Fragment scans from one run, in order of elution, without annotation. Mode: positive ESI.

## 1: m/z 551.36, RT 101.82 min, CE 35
strong (>30%): 532.70 533.54
medium (5-30%): 449.24 463.23 477.24 491.37 495.30 515.38 519.75 534.51

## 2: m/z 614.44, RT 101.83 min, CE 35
strong (>30%): 307.37 578.38 595.72 596.41
medium (5-30%): 282.33 357.09 359.04 415.11 586.29 597.40

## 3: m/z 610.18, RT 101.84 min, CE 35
strong (>30%): 355.02
medium (5-30%): 221.03 266.99 281.09 370.96 549.33 550.40 591.40 592.37
weak (<5%): 576.99

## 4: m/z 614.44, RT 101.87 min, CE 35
strong (>30%): 307.30 578.44 595.67 596.37
medium (5-30%): 282.31 283.34 357.11 359.12 507.41 597.40

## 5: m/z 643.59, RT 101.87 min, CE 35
strong (>30%): 335.39 599.21 611.37 625.50
medium (5-30%): 291.16 336.57 497.41 583.47 607.09 615.38

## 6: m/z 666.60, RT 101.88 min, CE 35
strong (>30%): 297.02 598.26 619.11 636.50 637.43 650.25 651.20
medium (5-30%): 626.42 634.77 635.43

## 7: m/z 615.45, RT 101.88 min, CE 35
strong (>30%): 307.33 555.31 579.41 597.30
medium (5-30%): 282.32 308.37 523.32 583.28 587.29 596.59

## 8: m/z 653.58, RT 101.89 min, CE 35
strong (>30%): 215.08 383.32 384.40 389.27 612.23 636.47 637.38
medium (5-30%): 201.08 355.20 401.29

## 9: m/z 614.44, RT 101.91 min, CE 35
strong (>30%): 307.43 578.41 595.74 596.52
medium (5-30%): 282.28 283.30 357.14 415.22 507.38 597.41

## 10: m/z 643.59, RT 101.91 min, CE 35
strong (>30%): 335.52 336.56 555.36 583.22 599.40 607.36 611.33 624.96 625.59
medium (5-30%): 372.05

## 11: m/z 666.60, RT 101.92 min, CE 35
strong (>30%): 637.33 650.33
medium (5-30%): 296.99 598.45 604.61 618.72 622.87 635.26 636.65 651.18

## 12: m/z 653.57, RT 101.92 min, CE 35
strong (>30%): 383.32 636.60
medium (5-30%): 200.97 215.10 355.21 384.39 401.33 623.32 635.89 637.31

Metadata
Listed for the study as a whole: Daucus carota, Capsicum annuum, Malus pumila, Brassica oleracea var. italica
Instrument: LTQ-FT (Thermo Fisher Scientific)
Sample: organism: Brassica oleracea var. italica; tissue: stalk and floret; isolate: KDRI2022_SE62_KP002
Study: LC-MS analysis of 15 vegetables and fruits
